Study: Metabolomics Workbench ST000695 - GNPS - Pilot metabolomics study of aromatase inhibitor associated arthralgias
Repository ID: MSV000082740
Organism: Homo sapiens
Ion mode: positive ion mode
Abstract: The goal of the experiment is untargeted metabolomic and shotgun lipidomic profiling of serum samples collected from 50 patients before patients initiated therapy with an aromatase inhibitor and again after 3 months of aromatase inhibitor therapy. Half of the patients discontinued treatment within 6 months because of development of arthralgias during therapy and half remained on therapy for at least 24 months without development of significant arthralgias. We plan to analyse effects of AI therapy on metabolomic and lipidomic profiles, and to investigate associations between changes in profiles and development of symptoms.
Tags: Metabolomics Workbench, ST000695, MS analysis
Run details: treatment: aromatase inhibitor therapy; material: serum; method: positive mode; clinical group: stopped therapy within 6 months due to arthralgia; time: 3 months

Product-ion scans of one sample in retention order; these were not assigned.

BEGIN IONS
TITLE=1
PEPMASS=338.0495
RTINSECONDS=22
179.0299 999
177.0329 986
71.0344 196
88.0592 178
285.0314 155
232.0301 79
73.0307 40
105.0838 37
283.0352 36
230.0340 35
90.0561 34
194.0587 22
196.0567 21
END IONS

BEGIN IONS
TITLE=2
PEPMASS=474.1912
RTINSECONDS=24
292.8754 999
112.8953 987
474.1856 978
293.8777 692
136.9392 441
310.0145 319
309.0142 163
316.9286 161
308.8569 129
137.9421 114
307.0095 113
446.1837 105
195.9802 94
308.0104 80
234.9188 76
309.8506 76
218.9490 70
114.8946 69
457.2950 69
133.0804 62
317.9177 58
392.0065 56
294.8785 52
375.8767 50
220.9456 48
194.0010 45
219.9404 45
391.9128 38
375.9984 38
293.1498 33
234.9251 33
277.9059 32
235.9225 30
375.9533 25
344.1204 24
294.8611 22
END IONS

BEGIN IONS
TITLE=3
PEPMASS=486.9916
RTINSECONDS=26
307.0137 999
486.9940 294
389.0175 151
404.9871 49
136.9417 40
291.0439 23
END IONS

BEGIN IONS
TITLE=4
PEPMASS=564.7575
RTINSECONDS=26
564.7554 999
466.7850 823
218.9413 601
136.9419 565
114.8930 518
318.9206 491
308.8452 435
368.7998 422
292.8818 390
300.9425 382
286.8008 349
112.8957 342
531.9621 254
318.9005 246
220.9435 245
310.8570 242
466.9649 238
138.9367 227
270.8371 226
316.9221 220
234.9324 211
270.9524 204
555.8683 195
302.9463 191
234.9108 169
368.8701 158
332.8823 150
270.8173 136
270.8708 136
120.9667 121
210.8740 120
210.8832 120
384.9627 108
316.9298 98
292.8702 94
268.8271 90
END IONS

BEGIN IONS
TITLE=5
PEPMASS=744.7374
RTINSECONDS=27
548.7910 999
234.9225 654
292.8743 639
711.7341 569
586.7896 387
302.9453 371
294.8690 366
352.9530 300
684.7796 279
450.9140 227
744.7390 218
390.8471 211
332.9389 195
310.8570 188
136.9400 187
564.7546 127
564.8687 127
368.8703 102
END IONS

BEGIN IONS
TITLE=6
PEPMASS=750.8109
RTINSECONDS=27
570.8278 999
292.8774 969
750.8219 839
652.8275 775
472.8527 712
554.8600 530
578.8865 464
554.8881 404
456.8730 367
456.8900 367
308.8447 339
626.8179 322
316.9254 286
112.8948 228
496.8879 215
596.8864 209
332.8910 195
486.9864 189
358.8571 162
472.8803 140
136.9396 138
398.9424 128
210.8781 124
309.0221 113
176.8835 85
652.8545 55
218.9432 48
307.0157 38
276.9084 36
234.9184 33
226.9893 32
END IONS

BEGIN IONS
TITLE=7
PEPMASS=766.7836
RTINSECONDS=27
292.8717 999
766.7796 918
668.8154 882
570.8267 859
586.8135 823
472.8529 694
316.9229 609
488.8329 583
307.0198 468
594.8735 463
308.8506 405
332.8914 393
234.9194 364
234.1900 211
136.9470 192
309.0099 182
628.8271 173
112.8950 165
570.8668 165
218.9414 148
676.3722 135
374.8781 134
496.8826 115
488.9708 114
468.7920 112
404.9835 104
312.8596 91
486.9989 76
472.8767 75
203.1670 74
725.4206 70
390.8527 68
390.8694 68
391.0229 68
669.0257 45
586.8336 42
END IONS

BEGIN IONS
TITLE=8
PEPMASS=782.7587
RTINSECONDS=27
782.7633 999
488.8311 628
308.8478 572
586.8193 546
602.7806 474
292.8748 384
733.4240 358
332.9005 298
406.8300 286
234.9184 220
684.7785 216
504.8052 195
309.0125 178
684.4128 177
390.8583 150
586.7980 131
316.9232 120
488.9864 103
307.0139 101
486.9864 93
586.7803 92
684.8210 88
414.9060 86
210.8707 86
684.7937 85
414.8888 77
505.1862 76
684.9772 66
112.8969 66
610.8497 63
610.8654 63
316.9104 60
528.8466 58
512.8943 57
733.9336 57
504.7818 57
END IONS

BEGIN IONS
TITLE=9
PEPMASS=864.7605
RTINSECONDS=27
864.7661 999
586.7986 801
766.7841 692
488.8315 674
570.8232 622
684.7969 448
308.8514 439
472.8627 419
292.8732 372
570.8420 351
316.9140 334
815.4836 285
668.8085 253
234.9132 227
307.0219 225
668.7720 185
504.8045 176
160.9016 145
496.9099 143
292.8876 141
176.8722 114
570.8594 102
136.9408 100
307.0034 75
668.9727 74
294.8848 74
602.7858 70
594.8735 70
512.9047 65
496.8936 64
489.0004 63
684.9447 56
374.8344 55
316.9254 51
138.9457 50
390.8518 42
END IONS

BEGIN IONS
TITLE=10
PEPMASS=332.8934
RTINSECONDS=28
136.9406 999
234.9176 720
332.8943 184
END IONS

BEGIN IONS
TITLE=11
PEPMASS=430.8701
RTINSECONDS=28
234.9179 999
136.9410 839
332.8957 791
430.8710 115
END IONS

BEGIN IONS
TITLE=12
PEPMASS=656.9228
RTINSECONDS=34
656.9199 999
425.1364 197
453.1544 126
242.1877 79
438.1910 71
133.0841 59
453.1725 54
409.1699 51
176.8760 45
648.4283 22
249.1624 13
END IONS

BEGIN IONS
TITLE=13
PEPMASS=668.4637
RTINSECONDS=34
668.4630 999
474.2655 944
415.2028 504
453.1727 456
473.2654 449
474.2812 431
454.1675 379
387.1861 373
404.2014 232
425.1181 204
253.0885 184
426.1416 136
659.8854 127
195.0381 115
473.2987 108
59.0606 63
131.1070 57
119.0838 54
254.1629 53
131.0658 38
END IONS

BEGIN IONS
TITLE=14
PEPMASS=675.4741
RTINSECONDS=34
675.4748 999
437.1956 712
425.1367 687
453.1683 673
454.1816 227
455.1629 187
415.2158 121
409.1632 76
261.1174 71
416.2301 64
456.1798 54
428.1338 52
147.1019 46
133.0874 42
457.1775 40
425.1006 39
175.1297 33
261.0752 30
203.1688 27
455.1985 27
89.0614 24
END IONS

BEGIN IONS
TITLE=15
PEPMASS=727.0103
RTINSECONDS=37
727.0104 999
453.1756 531
433.2326 337
415.2207 229
437.1998 208
454.1844 106
455.1675 80
159.1384 63
416.2057 51
END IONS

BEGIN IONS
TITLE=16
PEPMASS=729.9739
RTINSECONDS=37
729.9722 999
453.1683 305
454.1672 57
533.3068 41
END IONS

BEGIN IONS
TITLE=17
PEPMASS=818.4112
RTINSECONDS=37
415.2132 999
432.2396 482
387.1814 207
818.4080 184
404.2058 117
119.0864 111
281.1395 53
135.0811 27
END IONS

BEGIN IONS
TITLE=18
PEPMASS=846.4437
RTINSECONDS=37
415.2115 999
432.2386 401
846.4429 140
119.0862 132
281.1395 108
135.0811 48
397.2022 26
295.1184 26
END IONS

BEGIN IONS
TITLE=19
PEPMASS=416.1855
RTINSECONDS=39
119.0860 999
120.0892 569
135.0802 50
136.0843 29
END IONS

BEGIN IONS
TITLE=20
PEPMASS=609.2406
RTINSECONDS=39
195.0364 999
609.2425 331
116.9679 75
END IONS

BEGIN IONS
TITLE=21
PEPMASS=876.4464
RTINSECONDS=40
445.2116 999
415.2118 850
461.2750 388
432.2385 343
462.2745 266
194.1162 241
460.2699 187
876.4443 144
119.0854 85
416.2179 82
281.1398 63
437.1930 58
859.4305 54
417.2163 52
224.1089 29
135.0827 29
454.1805 24
252.0942 23
397.1873 22
443.7939 21
END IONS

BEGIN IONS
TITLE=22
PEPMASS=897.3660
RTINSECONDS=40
453.1673 999
483.1679 572
897.3652 148
END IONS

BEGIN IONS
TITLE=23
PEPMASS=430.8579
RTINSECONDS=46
133.0644 999
237.0841 719
119.0829 707
195.0368 510
396.1824 480
297.1332 441
279.1284 378
395.3109 314
415.2043 230
414.2038 230
413.1962 230
135.0782 201
263.1329 195
111.0455 167
116.9727 163
131.0879 155
280.1226 151
151.0714 139
134.0657 131
117.0681 98
395.1847 90
135.0854 87
120.0981 82
120.0861 74
245.1147 71
107.0869 47
414.1914 46
98.9836 22
91.0542 22
END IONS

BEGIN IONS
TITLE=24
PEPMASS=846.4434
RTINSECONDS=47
415.2119 999
432.2389 303
119.0861 101
846.4435 98
281.1393 72
135.0810 29
END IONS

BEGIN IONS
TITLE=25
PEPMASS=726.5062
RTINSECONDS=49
726.5116 999
415.2086 498
312.1611 109
119.0860 94
432.2324 69
432.2498 67
437.1794 47
295.2248 39
437.2060 38
438.2156 36
717.9876 33
281.1368 33
135.0788 26
437.1907 25
312.2375 19
145.1296 17
89.0633 17
159.1459 16
454.1628 15
277.1871 14
474.2605 14
454.1801 14
312.1814 13
312.2138 11
59.0560 11
265.2308 11
END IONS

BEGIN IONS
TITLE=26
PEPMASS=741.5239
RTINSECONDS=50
453.1635 999
327.1793 465
327.2584 209
733.0236 209
416.2246 197
473.2606 168
373.2629 149
547.3512 135
437.1799 134
327.2739 105
327.2151 105
159.1349 97
455.1581 96
415.2031 79
327.0888 70
325.1035 70
236.1564 59
147.1046 47
END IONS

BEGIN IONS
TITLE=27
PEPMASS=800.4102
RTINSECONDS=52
415.2123 999
369.1829 583
386.2102 290
432.2387 266
313.1202 145
800.4155 141
119.0856 123
281.1373 66
135.0812 23
END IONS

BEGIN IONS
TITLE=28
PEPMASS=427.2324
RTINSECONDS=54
427.2361 999
59.0626 386
410.3193 72
284.1779 25
409.3271 24
391.3217 18
232.9925 17
392.2839 16
363.3451 14
283.1828 13
133.0866 12
89.0602 12
418.8041 11
324.3251 10
195.0377 10
410.2921 8
END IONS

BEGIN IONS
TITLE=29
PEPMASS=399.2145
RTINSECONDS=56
343.1312 999
287.0677 213
119.0852 133
227.0435 86
83.0516 63
338.9701 59
175.0155 45
381.3196 45
235.1473 42
283.1081 37
256.9706 33
199.0742 29
129.0674 25
257.0585 23
147.0800 22
END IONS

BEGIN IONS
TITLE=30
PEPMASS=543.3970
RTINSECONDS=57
487.1081 999
543.4017 813
526.1822 655
470.1189 384
437.1910 288
534.8872 226
469.1122 100
483.1520 67
483.1862 67
414.0541 46
413.0655 38
129.1011 37
526.3770 36
184.0756 35
185.0770 34
159.1376 32
145.1214 31
89.0610 31
59.0500 30
131.1050 24
414.0751 22
101.0997 21
508.4131 21
END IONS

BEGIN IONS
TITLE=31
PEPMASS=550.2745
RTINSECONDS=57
550.2693 999
449.1514 238
494.2046 150
393.0892 149
515.3733 69
494.2241 67
505.2169 60
533.1476 54
337.0229 42
385.1641 32
533.3764 29
437.1822 26
260.9908 23
265.1057 21
105.0713 19
182.1870 14
497.3443 14
477.1779 13
473.1186 13
230.2494 9
119.0496 9
533.2396 9
469.3625 8
129.0512 7
59.0629 7
145.1038 6
251.1631 6
83.0505 6
505.2414 6
END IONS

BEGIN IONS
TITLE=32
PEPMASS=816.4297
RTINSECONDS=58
415.2125 999
251.1280 481
385.1999 387
402.2275 314
432.2381 313
133.0658 105
474.2855 94
281.1406 83
119.0857 76
439.2508 61
263.1302 35
457.2641 28
367.1890 27
616.1775 26
261.1141 26
135.0838 25
401.2025 24
437.2054 22
400.2050 21
295.1215 20
END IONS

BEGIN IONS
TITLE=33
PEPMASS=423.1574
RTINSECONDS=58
423.1577 999
350.0992 131
406.1641 107
349.1118 23
349.0936 22
405.2986 18
293.0273 12
294.0487 8
175.0154 6
294.0305 6
231.0713 5
END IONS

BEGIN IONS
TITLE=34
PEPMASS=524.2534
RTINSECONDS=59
451.1600 999
395.0999 218
331.1307 111
524.2487 111
507.2293 62
433.1541 61
387.1913 56
377.0896 52
450.1493 41
END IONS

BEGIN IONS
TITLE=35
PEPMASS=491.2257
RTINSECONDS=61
59.0626 999
431.2405 257
432.2197 172
432.2405 129
195.0408 86
437.3567 86
473.3591 75
409.1769 42
405.2637 42
END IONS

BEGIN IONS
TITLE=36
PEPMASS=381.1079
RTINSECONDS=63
381.1070 999
240.9844 180
260.9563 70
231.1269 66
200.9682 62
260.9695 23
185.1063 20
END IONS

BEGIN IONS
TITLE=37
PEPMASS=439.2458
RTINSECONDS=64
119.0842 999
439.2484 836
239.1491 624
261.1188 544
422.3657 346
133.0639 311
368.3122 258
240.1530 209
223.1687 201
421.3221 138
111.0405 106
END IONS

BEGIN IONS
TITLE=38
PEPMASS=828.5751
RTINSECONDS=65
828.5828 999
415.2128 283
432.2377 133
460.2662 74
397.1971 49
414.2236 46
119.0849 42
825.9337 27
397.2124 26
263.1263 25
205.1393 20
337.2254 17
372.3086 13
133.0847 13
203.1707 13
319.2127 12
444.2507 10
59.0507 9
END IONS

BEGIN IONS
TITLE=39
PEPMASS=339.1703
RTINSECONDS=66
158.9975 999
219.0178 885
283.1060 858
98.9770 820
227.0506 652
129.0697 532
279.0642 413
256.9676 330
219.0596 122
321.2077 74
177.0092 55
147.0746 50
END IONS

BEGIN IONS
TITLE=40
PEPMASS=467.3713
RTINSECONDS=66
467.3677 999
431.3495 822
450.1390 767
347.1537 748
403.3599 605
449.3908 426
407.1528 405
319.2466 287
291.2292 274
449.3534 255
133.0636 232
449.3719 170
413.3444 163
134.0687 163
407.1955 162
413.3300 82
337.2370 74
END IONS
